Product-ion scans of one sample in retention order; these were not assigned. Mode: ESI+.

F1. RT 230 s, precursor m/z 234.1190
64.005: 4
77.040: 5
79.055: 24
91.057: 6
93.055: 7
98.066: 4
106.063: 12
107.051: 21
110.057: 6
110.975: 4
112.081: 5
117.036: 5
117.067: 11
118.067: 4
119.069: 4
128.073: 8
132.080: 4
135.046: 100
137.110: 5
147.083: 4
147.110: 4
152.067: 4
153.076: 4
153.103: 8
156.027: 6
157.029: 8
160.038: 4
160.082: 6
160.995: 4
163.107: 13
171.111: 5
174.125: 5
187.145: 7
189.105: 8
191.159: 6
214.116: 6

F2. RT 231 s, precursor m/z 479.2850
127.071: 29
129.106: 29
136.060: 54
165.086: 26
174.053: 29
188.054: 29
197.072: 58
207.061: 26
216.069: 26
218.156: 73
239.140: 31
249.188: 33
253.103: 100
263.947: 30
281.071: 27
290.031: 29
310.772: 35
351.130: 48
363.180: 37
366.240: 58
366.253: 69
373.164: 48
380.170: 29
384.194: 56
392.935: 35
393.237: 27
394.229: 70
415.966: 31
416.842: 62
422.190: 29
436.209: 52
451.170: 32
451.261: 38
461.266: 33
462.077: 32
470.488: 29

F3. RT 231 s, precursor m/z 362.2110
110.067: 24
112.118: 33
114.093: 36
125.040: 49
136.066: 26
139.078: 43
185.089: 62
187.121: 28
189.047: 30
191.081: 32
198.094: 27
198.136: 25
199.121: 31
207.117: 52
213.097: 34
229.134: 30
234.112: 25
241.046: 72
248.180: 35
249.139: 27
256.112: 25
259.182: 44
261.141: 82
265.137: 60
265.148: 100
270.205: 43
281.018: 25
281.112: 39
282.083: 30
283.152: 68
306.144: 32
315.203: 30
326.143: 28
326.157: 28
334.167: 36
335.234: 35

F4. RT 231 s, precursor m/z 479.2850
85.029: 22
204.144: 27
211.149: 22
213.111: 24
220.080: 22
226.118: 24
253.122: 34
284.197: 22
290.172: 27
319.141: 32
322.080: 55
327.014: 39
330.183: 41
344.057: 33
347.103: 24
352.182: 21
363.153: 34
363.178: 22
366.085: 26
366.239: 48
366.263: 64
373.958: 25
375.165: 23
403.057: 24
403.168: 30
431.219: 22
435.216: 21
436.141: 34
443.239: 22
450.335: 25
462.164: 28
462.182: 22
462.202: 42
462.249: 34
463.190: 34
479.285: 100

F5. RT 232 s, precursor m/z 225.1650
55.059: 5
65.040: 9
69.037: 7
70.032: 5
79.053: 12
81.069: 11
96.080: 10
97.952: 8
97.967: 6
98.096: 100
98.972: 6
98.978: 6
100.115: 7
101.002: 10
101.953: 8
108.080: 7
108.999: 10
116.105: 18
116.844: 8
123.051: 8
124.896: 12
124.903: 10
125.107: 90
125.117: 15
126.109: 8
127.123: 10
140.057: 7
142.902: 8
143.120: 92
149.028: 6
149.080: 6
165.028: 9
179.164: 7
182.079: 6
193.087: 12
197.119: 7

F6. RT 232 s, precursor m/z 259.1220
84.082: 55
85.039: 89
94.067: 59
105.070: 44
107.071: 41
115.031: 33
119.081: 41
120.996: 33
121.029: 38
133.041: 33
134.066: 33
136.937: 33
138.130: 47
139.041: 45
141.016: 73
141.067: 38
145.090: 41
147.054: 33
159.118: 34
161.072: 93
161.099: 79
168.077: 37
170.095: 55
170.106: 38
175.080: 44
177.107: 100
178.086: 37
179.067: 34
201.155: 33
204.120: 44
212.053: 47
213.149: 33
217.126: 33
242.112: 33
242.156: 33
255.050: 34

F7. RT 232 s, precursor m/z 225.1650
71.958: 14
79.049: 7
79.054: 13
81.066: 15
81.071: 33
93.067: 7
96.084: 17
97.974: 8
98.065: 8
98.096: 76
98.103: 23
98.958: 10
99.102: 13
103.053: 9
108.085: 39
114.093: 13
115.055: 8
116.108: 25
124.934: 9
125.106: 100
125.116: 14
127.125: 11
142.940: 13
143.118: 90
143.127: 13
144.126: 9
147.011: 8
166.965: 13
169.105: 9
170.103: 9
190.094: 8
208.186: 8
210.048: 8
210.058: 8
218.018: 9
225.162: 10

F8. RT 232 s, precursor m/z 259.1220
62.982: 26
73.072: 44
91.057: 25
95.029: 27
114.095: 65
118.920: 33
119.048: 26
119.058: 30
120.047: 27
136.927: 29
138.130: 26
139.113: 28
145.067: 56
147.009: 28
147.073: 87
147.122: 32
148.116: 100
154.122: 40
158.096: 26
159.044: 26
167.069: 30
167.080: 28
177.065: 67
177.105: 62
184.053: 44
187.122: 28
195.046: 27
198.052: 29
201.053: 27
213.087: 35
214.084: 35
215.163: 41
228.177: 26
232.179: 27
241.147: 48
242.162: 32

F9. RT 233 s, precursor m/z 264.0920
69.045: 8
79.053: 15
79.062: 6
81.070: 28
81.953: 6
83.063: 7
98.096: 16
98.104: 6
105.051: 5
109.991: 7
110.026: 6
112.120: 6
117.013: 5
121.025: 8
121.042: 7
127.061: 8
132.100: 12
145.105: 17
148.082: 5
149.024: 28
151.124: 5
158.101: 5
161.063: 5
163.122: 7
164.119: 16
165.105: 100
166.049: 24
178.054: 6
183.110: 21
183.121: 14
202.045: 9
222.110: 5
246.165: 7
246.174: 5
247.164: 7
247.182: 58

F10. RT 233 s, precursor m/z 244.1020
82.076: 7
94.073: 10
98.096: 7
100.107: 10
117.018: 12
121.029: 22
121.036: 8
128.065: 12
133.029: 24
134.097: 10
135.091: 9
136.925: 9
141.080: 9
142.088: 7
145.072: 11
145.083: 24
147.094: 11
149.095: 17
151.059: 12
152.066: 10
153.072: 12
157.068: 9
159.057: 9
162.989: 20
163.058: 8
167.088: 46
170.074: 12
175.090: 8
177.074: 10
184.092: 20
185.127: 9
187.042: 7
195.077: 18
195.085: 32
198.073: 12
213.091: 100

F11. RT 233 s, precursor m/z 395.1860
81.067: 6
120.094: 6
120.839: 5
125.060: 6
128.112: 7
138.070: 6
149.028: 5
154.127: 5
160.082: 5
161.075: 7
165.145: 6
183.150: 5
195.100: 5
206.025: 6
207.101: 8
209.050: 6
212.126: 7
224.838: 6
235.174: 5
239.078: 5
246.970: 13
264.122: 8
267.169: 100
274.112: 5
282.116: 5
296.126: 6
303.154: 6
321.169: 6
342.139: 7
348.181: 10
352.892: 5
360.144: 5
360.187: 5
365.180: 8
378.151: 10
378.188: 6

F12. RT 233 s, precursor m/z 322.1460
77.034: 6
91.055: 8
95.028: 9
98.072: 15
106.073: 18
112.109: 43
112.115: 100
118.063: 7
121.098: 8
134.109: 8
143.087: 7
145.070: 8
149.031: 14
150.090: 7
156.019: 10
158.086: 7
172.075: 6
179.081: 6
192.106: 8
193.010: 6
194.084: 9
197.055: 8
205.142: 9
209.129: 8
211.161: 8
223.139: 7
239.084: 6
241.120: 12
241.154: 6
243.162: 7
261.143: 7
277.141: 34
290.110: 7
304.161: 10
304.182: 9
305.129: 76

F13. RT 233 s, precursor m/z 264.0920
59.064: 8
69.043: 8
81.068: 18
81.073: 10
98.102: 50
99.104: 21
107.051: 15
119.084: 8
121.028: 13
122.036: 9
123.086: 10
125.080: 15
133.914: 13
139.105: 12
139.112: 10
148.005: 11
149.020: 56
149.030: 31
150.033: 12
151.131: 11
159.085: 20
160.035: 10
165.102: 83
165.113: 16
166.051: 10
166.061: 20
183.106: 13
183.114: 28
192.140: 13
193.141: 11
205.056: 8
220.137: 9
246.138: 11
247.172: 31
247.181: 100
264.092: 8

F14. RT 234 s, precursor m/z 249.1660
69.045: 35
151.124: 16
167.118: 100
168.121: 7

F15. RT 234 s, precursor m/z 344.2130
79.056: 4
95.086: 4
107.054: 5
107.086: 3
109.101: 43
110.109: 4
110.114: 5
112.076: 6
124.112: 5
125.098: 4
134.097: 6
135.085: 4
152.108: 43
153.089: 11
154.039: 3
170.118: 100
179.113: 5
196.137: 4
238.078: 4
244.156: 17
245.129: 3
252.206: 5
262.145: 4
262.164: 14
322.142: 5

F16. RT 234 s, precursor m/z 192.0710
67.059: 6
77.042: 8
81.070: 7
83.089: 6
87.019: 4
89.024: 4
91.059: 4
93.053: 6
95.089: 4
105.071: 8
106.056: 4
107.074: 52
108.078: 15
108.082: 26
108.090: 8
109.090: 5
110.979: 5
111.055: 5
117.056: 16
131.075: 9
132.078: 6
133.014: 6
134.061: 50
135.068: 6
136.116: 5
137.065: 6
139.064: 6
148.079: 7
149.075: 13
149.087: 67
150.093: 100
151.061: 4
173.035: 4
174.092: 5
174.101: 5
175.037: 6

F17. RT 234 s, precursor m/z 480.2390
112.115: 2
140.069: 2
187.111: 1
225.168: 1
239.095: 1
253.095: 2
268.162: 1
289.120: 3
290.201: 1
309.141: 2
317.179: 2
319.127: 1
323.192: 2
331.923: 1
332.852: 1
332.977: 1
336.086: 1
340.135: 2
348.193: 1
349.181: 2
353.192: 1
355.819: 1
366.236: 1
395.219: 2
399.156: 1
406.177: 1
419.213: 1
419.238: 2
420.240: 1
437.242: 2
437.807: 1
438.233: 2
439.211: 1
447.733: 1
463.249: 2
480.239: 100

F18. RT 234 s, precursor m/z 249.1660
69.045: 35
151.124: 14
167.118: 100
168.122: 6

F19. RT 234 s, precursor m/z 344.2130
79.058: 8
91.056: 6
100.113: 6
107.083: 4
107.091: 7
109.101: 39
109.115: 5
118.076: 6
124.093: 4
124.106: 4
124.115: 5
138.015: 5
145.013: 4
152.105: 11
153.093: 6
162.059: 5
170.119: 100
171.123: 10
180.140: 4
188.128: 4
208.132: 5
209.062: 6
223.141: 4
226.144: 6
244.154: 6
244.163: 12
244.171: 4
252.194: 7
252.212: 7
256.182: 4
262.060: 4
262.135: 6
262.169: 8
271.033: 5
298.061: 5
303.100: 4

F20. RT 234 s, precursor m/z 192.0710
66.022: 7
67.059: 5
92.050: 4
93.989: 5
97.091: 6
103.048: 5
106.066: 8
107.073: 24
107.082: 7
108.080: 21
111.053: 7
111.059: 8
121.033: 4
121.073: 3
131.075: 11
132.077: 3
132.083: 5
133.041: 3
134.059: 59
134.070: 14
135.063: 4
145.067: 3
146.100: 5
147.040: 4
149.075: 6
149.085: 22
150.092: 100
151.098: 12
164.113: 3
174.090: 15
175.045: 6
192.068: 8

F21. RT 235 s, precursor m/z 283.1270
69.045: 31
79.062: 6
107.048: 3
123.080: 3
151.123: 3
156.079: 4
159.119: 4
160.997: 8
165.102: 8
167.115: 20
167.127: 7
185.085: 100
186.090: 7
187.087: 4
201.081: 30
202.081: 6
202.090: 6
247.124: 3

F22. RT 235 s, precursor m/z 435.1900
138.130: 7
155.152: 15
155.160: 6
164.148: 4
173.162: 15
180.110: 8
196.141: 5
235.100: 4
235.151: 8
237.233: 69
238.234: 10
252.132: 6
253.163: 13
255.167: 40
255.223: 4
255.244: 100
255.261: 23
256.165: 4
256.245: 16
271.165: 4
281.143: 4
305.177: 4
319.153: 4
323.104: 4
335.238: 30
335.249: 13
336.232: 4
337.248: 52
338.247: 5
353.249: 6
355.260: 9
355.747: 4
391.181: 4
398.182: 4
417.202: 4
435.190: 12

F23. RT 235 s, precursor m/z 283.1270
69.047: 40
81.068: 3
93.076: 3
100.006: 4
160.990: 4
167.117: 33
183.106: 5
185.083: 100
185.092: 34
186.080: 5
201.077: 25
201.088: 9
202.083: 5
247.180: 4

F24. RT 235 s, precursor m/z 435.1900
155.149: 5
155.158: 6
165.104: 8
173.163: 13
187.052: 5
196.127: 4
233.167: 7
236.145: 3
237.157: 9
237.230: 60
238.237: 5
243.150: 4
248.973: 4
255.169: 29
255.246: 100
256.180: 5
256.251: 24
262.158: 4
271.167: 4
274.076: 5
314.078: 4
318.184: 4
323.813: 6
335.222: 5
337.251: 35
338.245: 4
338.265: 5
353.246: 5
353.258: 8
355.260: 5
370.706: 9
375.196: 5
375.217: 4
381.277: 7
408.239: 6
418.202: 5

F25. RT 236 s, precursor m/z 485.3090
114.094: 100
115.097: 8
129.104: 6
195.036: 6
209.168: 16
210.151: 8
226.194: 14
227.175: 45
227.187: 8
228.163: 45
229.162: 7
241.157: 13
244.203: 45
245.203: 5
255.127: 10
267.150: 7
272.938: 6
281.152: 10
283.014: 13
323.234: 7
325.377: 6
327.040: 7
340.259: 56
341.247: 56
341.268: 12
342.259: 8
355.218: 7
355.234: 10
357.292: 12
357.711: 6
426.303: 6
432.209: 6
441.233: 10
442.262: 8
467.321: 22
468.308: 10

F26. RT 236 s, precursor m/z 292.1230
79.057: 10
84.078: 73
84.084: 100
91.055: 7
103.056: 67
103.064: 20
104.060: 11
105.035: 14
105.040: 7
107.048: 12
110.986: 17
117.046: 10
119.019: 6
121.021: 6
121.064: 10
129.948: 12
133.061: 7
140.147: 7
144.102: 46
152.086: 9
155.126: 6
164.993: 13
166.123: 11
167.084: 12
168.061: 12
173.070: 8
185.100: 15
193.056: 12
200.122: 18
209.100: 16
211.144: 7
228.173: 24
247.093: 10
252.129: 12
257.166: 9
274.187: 16

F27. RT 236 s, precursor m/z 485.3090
109.034: 8
112.116: 10
114.092: 100
142.103: 9
155.002: 6
171.008: 10
176.115: 9
207.129: 8
210.153: 9
227.176: 38
228.158: 25
228.176: 10
241.162: 8
244.199: 14
244.213: 11
274.191: 6
301.044: 7
328.101: 5
340.261: 44
341.233: 16
341.252: 34
342.257: 7
344.258: 12
354.246: 19
355.225: 11
357.099: 7
371.174: 5
384.995: 5
403.159: 7
424.143: 12
447.519: 13
449.322: 13
451.234: 11
467.321: 20
468.307: 9
469.167: 5

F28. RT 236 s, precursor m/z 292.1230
77.038: 6
84.082: 100
85.090: 5
91.052: 7
103.056: 34
109.065: 5
111.080: 6
114.091: 8
120.084: 6
126.084: 10
129.030: 6
129.076: 6
131.048: 8
131.059: 5
133.062: 12
140.012: 11
144.102: 42
144.112: 8
145.104: 8
151.081: 6
151.126: 7
158.074: 5
163.115: 12
168.075: 10
192.114: 5
193.095: 6
201.053: 5
204.109: 7
208.150: 8
209.160: 6
210.121: 6
225.162: 6
228.144: 7
250.134: 5
267.181: 7
275.020: 5

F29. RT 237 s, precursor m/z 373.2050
113.052: 3
114.093: 100
115.088: 4
115.098: 10
132.101: 3
140.070: 3
168.103: 4
182.153: 8
196.132: 4
210.149: 10
214.150: 3
224.131: 6
228.159: 53
229.161: 6
245.181: 3
245.192: 3
257.135: 3

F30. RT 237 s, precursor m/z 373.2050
114.092: 100
114.105: 13
115.074: 3
115.099: 5
128.076: 4
132.106: 5
132.113: 4
182.155: 6
187.085: 4
199.069: 4
210.148: 27
228.162: 50
229.163: 4
291.995: 4

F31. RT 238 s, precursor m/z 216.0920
81.072: 3
83.085: 12
83.091: 4
98.026: 100
99.027: 5
115.054: 11
116.033: 7
116.040: 5
116.048: 5
117.036: 4
128.058: 9
128.063: 3
135.029: 5
138.945: 4
142.067: 5
143.076: 5
144.078: 5
153.068: 4
154.064: 8
155.063: 5
155.076: 4
157.102: 6
159.045: 5
161.086: 3
170.056: 19
170.095: 9
172.052: 4
176.063: 3
184.128: 6
186.097: 3
198.053: 20
198.064: 6
198.090: 10
199.066: 9
199.095: 4
199.109: 6

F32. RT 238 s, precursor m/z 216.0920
55.061: 6
70.035: 13
83.077: 7
83.085: 25
83.092: 17
91.054: 8
92.950: 5
98.023: 100
98.032: 21
98.096: 5
104.059: 9
104.999: 5
112.009: 9
112.078: 5
115.053: 14
115.066: 7
123.043: 8
128.063: 5
135.056: 8
141.073: 9
143.071: 10
146.068: 19
152.103: 6
154.072: 30
154.083: 6
155.073: 9
170.055: 7
170.063: 18
170.091: 7
198.053: 9
198.063: 28
198.088: 8
198.097: 5
198.125: 15
199.123: 6
201.117: 10

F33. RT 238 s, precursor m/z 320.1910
81.072: 32
84.045: 21
91.053: 55
95.050: 19
119.072: 63
124.000: 33
126.086: 23
132.082: 25
135.056: 20
143.987: 30
145.016: 40
147.104: 21
151.129: 21
154.118: 26
164.148: 31
176.109: 20
176.130: 26
192.101: 28
202.115: 20
209.129: 20
214.130: 26
216.088: 51
220.099: 100
220.134: 28
220.160: 24
221.092: 34
222.153: 33
228.159: 43
238.109: 82
238.133: 25
238.153: 48
258.138: 27
275.140: 19
277.080: 48
277.147: 20
302.185: 38

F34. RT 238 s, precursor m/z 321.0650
55.059: 68
83.088: 21
98.063: 22
98.072: 100
98.080: 26
112.117: 40
116.990: 21
138.063: 24
139.078: 27
147.044: 23
148.054: 19
149.023: 56
149.129: 31
161.085: 38
176.157: 19
177.054: 51
177.102: 25
196.035: 20
198.091: 25
204.119: 20
205.145: 56
216.135: 21
221.129: 32
222.078: 21
229.083: 52
234.112: 27
236.121: 24
239.138: 39
244.079: 23
258.097: 38
258.187: 27
259.127: 23
273.109: 20
278.167: 24
286.189: 20
304.195: 26

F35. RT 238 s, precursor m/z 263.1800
79.055: 14
81.072: 21
83.060: 74
84.067: 6
98.093: 6
98.984: 10
105.035: 10
115.058: 8
117.080: 6
121.020: 9
121.026: 8
121.085: 20
136.079: 9
136.095: 6
138.097: 9
145.090: 7
149.025: 91
150.028: 10
164.017: 9
164.125: 18
165.137: 37
165.146: 19
177.028: 9
178.082: 8
178.159: 6
180.107: 6
181.102: 7
181.134: 100
182.065: 19
182.126: 7
182.136: 18
217.144: 6
219.084: 6
219.096: 20
236.011: 8
247.062: 6

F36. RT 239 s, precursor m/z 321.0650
81.070: 25
81.077: 16
91.054: 16
98.071: 100
98.080: 38
109.069: 19
112.989: 18
114.102: 33
123.058: 19
131.087: 15
135.056: 30
144.061: 15
149.024: 25
149.031: 26
151.084: 15
162.088: 19
163.109: 39
164.885: 18
165.124: 19
176.075: 17
177.059: 22
177.099: 26
178.100: 39
189.122: 17
194.120: 19
207.070: 72
210.113: 22
229.075: 37
229.085: 15
233.127: 15
233.217: 15
239.146: 66
240.177: 40
262.144: 19
302.218: 20
304.190: 21

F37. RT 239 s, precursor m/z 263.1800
77.037: 5
83.061: 100
85.048: 5
91.052: 8
93.014: 5
116.078: 8
120.079: 9
120.085: 6
123.051: 7
129.992: 8
135.107: 5
136.082: 5
136.941: 8
140.991: 5
146.066: 5
147.092: 6
149.021: 49
149.032: 19
151.922: 11
160.054: 5
165.141: 59
169.077: 5
176.010: 5
178.000: 5
181.099: 13
181.135: 100
182.107: 5
190.023: 6
203.154: 6
203.169: 11
207.151: 8
217.066: 8
218.168: 12
246.150: 5
246.217: 5
263.177: 5

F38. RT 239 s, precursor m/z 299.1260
83.086: 11
86.039: 41
93.076: 8
100.080: 15
111.055: 7
111.065: 12
112.080: 8
114.094: 81
126.097: 11
126.130: 9
138.128: 11
146.959: 8
148.126: 9
151.126: 27
154.089: 11
165.103: 12
168.032: 8
168.079: 8
183.113: 12
184.996: 14
199.066: 54
201.096: 17
216.079: 12
217.074: 100
219.114: 8
223.141: 8
224.131: 16
224.153: 11
226.124: 16
239.181: 15
240.140: 9
259.121: 8
263.196: 8
272.103: 8
281.138: 42
282.216: 18

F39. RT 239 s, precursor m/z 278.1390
118.067: 5
146.060: 100
147.043: 5
147.065: 5
178.088: 18
201.047: 54

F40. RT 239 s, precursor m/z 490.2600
85.027: 5
87.045: 14
87.051: 15
89.061: 50
103.038: 51
103.043: 57
103.076: 6
104.041: 6
131.072: 17
133.087: 100
133.097: 13
134.088: 9
136.074: 4
147.065: 15
147.074: 15
163.104: 6
175.097: 18
177.112: 22
191.087: 6
191.096: 8
191.106: 6
227.107: 8
229.152: 17
229.167: 8
235.145: 7
239.154: 5
261.092: 21
345.121: 5
374.200: 6
375.206: 7
403.171: 6
420.215: 7
429.159: 25
429.179: 13
445.291: 5
473.173: 5

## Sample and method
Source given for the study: cover crops
Preparation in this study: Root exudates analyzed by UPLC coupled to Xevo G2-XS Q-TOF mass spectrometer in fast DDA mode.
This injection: material: root exudate
Project: CoverCrop RootExudates LCMS/MS DDA
Repository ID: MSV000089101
